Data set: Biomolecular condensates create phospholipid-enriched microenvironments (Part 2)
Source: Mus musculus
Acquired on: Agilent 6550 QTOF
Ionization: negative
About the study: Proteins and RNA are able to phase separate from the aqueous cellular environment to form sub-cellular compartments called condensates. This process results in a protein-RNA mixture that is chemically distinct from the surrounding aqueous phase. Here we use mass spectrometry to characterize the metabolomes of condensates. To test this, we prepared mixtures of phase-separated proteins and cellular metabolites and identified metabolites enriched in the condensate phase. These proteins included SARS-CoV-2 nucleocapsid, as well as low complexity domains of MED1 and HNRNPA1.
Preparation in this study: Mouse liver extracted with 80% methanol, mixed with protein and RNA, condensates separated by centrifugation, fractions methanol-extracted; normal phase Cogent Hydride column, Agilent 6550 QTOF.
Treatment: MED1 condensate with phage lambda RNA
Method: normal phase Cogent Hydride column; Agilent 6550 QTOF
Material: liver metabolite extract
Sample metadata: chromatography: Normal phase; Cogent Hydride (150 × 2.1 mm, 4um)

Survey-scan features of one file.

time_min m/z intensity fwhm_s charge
1.68 398.018 3.6e4 3 -
1.68 142.974 2.9e4 8 -
1.68 955.978 1.4e4 30 -
1.70 218.942 2.8e4 35 -
1.70 220.939 1.6e4 29 -
1.71 885.549 3.5e4 6 -
1.71 302.054 3.2e4 4 -
1.71 325.070 2.6e4 4 -
1.71 588.216 2.4e4 4 -
1.71 178.018 2.2e4 4 -
1.73 218.078 4.3e4 67 -
1.73 92.996 4.1e4 105 -
1.73 335.002 3.8e4 95 -
1.73 458.108 3.3e4 7 -
1.73 234.064 3.3e4 4 -
1.73 427.027 3.1e4 7 -
1.73 264.997 2.4e4 63 -
1.73 127.001 2.2e4 44 -
1.73 282.997 1.5e4 18 -
1.75 352.997 2.7e4 86 -
1.75 388.066 2.6e4 6 -
1.75 804.358 2.5e4 8 -
1.75 154.869 2.3e4 7 -
1.75 444.093 2.1e4 7 -
1.75 301.003 1.3e4 21 -
1.75 271.999 1.1e4 6 -
1.76 775.241 3.1e4 12 -
1.76 242.987 3.1e4 8 -
1.76 827.213 2.6e4 19 1
1.76 157.863 2.2e4 7 -
1.76 234.999 2.2e4 10 -
1.76 242.032 2.0e4 6 -
1.76 603.259 1.3e4 6 -
1.76 665.020 1.3e4 8 -
1.76 673.019 1.2e4 9 -
1.76 789.036 1.2e4 5 -
1.76 182.012 1.2e4 9 -
1.76 761.023 1.1e4 6 -
1.76 729.024 1.0e4 5 -
1.78 293.001 1.7e4 5 -
1.78 689.016 1.7e4 24 -
1.78 617.274 1.3e4 6 -
1.78 182.989 1.3e4 9 -
1.78 715.025 1.2e4 6 -
1.78 763.024 1.1e4 6 -
1.78 775.023 1.1e4 5 -
1.78 755.024 1.1e4 7 -
1.78 209.994 1.1e4 7 -
1.78 827.029 1.0e4 5 -
1.78 851.027 9.5e3 5 -
1.80 287.001 2.1e4 77 -
1.80 844.330 1.3e4 5 -
1.80 723.023 1.0e4 6 -
1.81 140.984 2.3e4 24 -
1.81 637.090 1.6e4 17 -
1.81 447.010 1.3e4 50 -
1.81 813.026 1.0e4 5 -
1.83 418.076 4.0e4 56 -
1.83 126.905 1.9e4 56 -
1.83 636.084 1.5e4 19 -
1.83 535.011 1.4e4 27 -
1.83 657.022 1.3e4 22 -
1.83 119.035 1.2e4 11 -
1.83 733.022 1.1e4 7 -
1.83 797.026 1.0e4 6 -
1.83 819.028 1.0e4 6 -
1.85 426.991 1.8e4 21 -
1.85 699.023 1.3e4 25 -
1.85 609.018 1.2e4 23 -
1.85 685.021 1.2e4 22 -
1.86 212.981 2.0e4 43 -
1.86 41.002 1.6e4 19 -
1.86 497.022 1.4e4 6 -
1.86 658.045 1.3e4 19 -
1.86 389.050 1.3e4 10 -
1.86 361.008 1.2e4 7 -
1.88 230.991 4.0e4 118 -
1.88 361.997 3.3e4 50 -
1.88 674.039 3.1e4 92 -
1.88 326.025 1.8e4 28 -
1.88 390.017 1.4e4 24 -
1.88 579.015 1.3e4 10 -
1.88 100.961 1.3e4 10 -
1.88 695.023 1.2e4 10 -
1.88 466.016 1.2e4 22 -
1.88 571.017 1.2e4 22 -
1.88 649.017 1.2e4 13 -
1.88 635.025 1.2e4 21 -
1.90 85.029 3.1e4 27 -
1.90 355.050 2.7e4 16 -
1.90 121.030 2.6e4 39 -
1.90 83.014 2.4e4 23 -
1.90 406.021 1.8e4 40 -
1.90 363.003 1.7e4 43 -
1.90 313.004 1.7e4 27 -
1.90 91.040 1.4e4 8 -
1.90 374.010 1.2e4 9 -
1.91 449.099 2.5e4 43 -
1.91 435.083 2.3e4 38 -
1.91 287.052 2.0e4 21 -
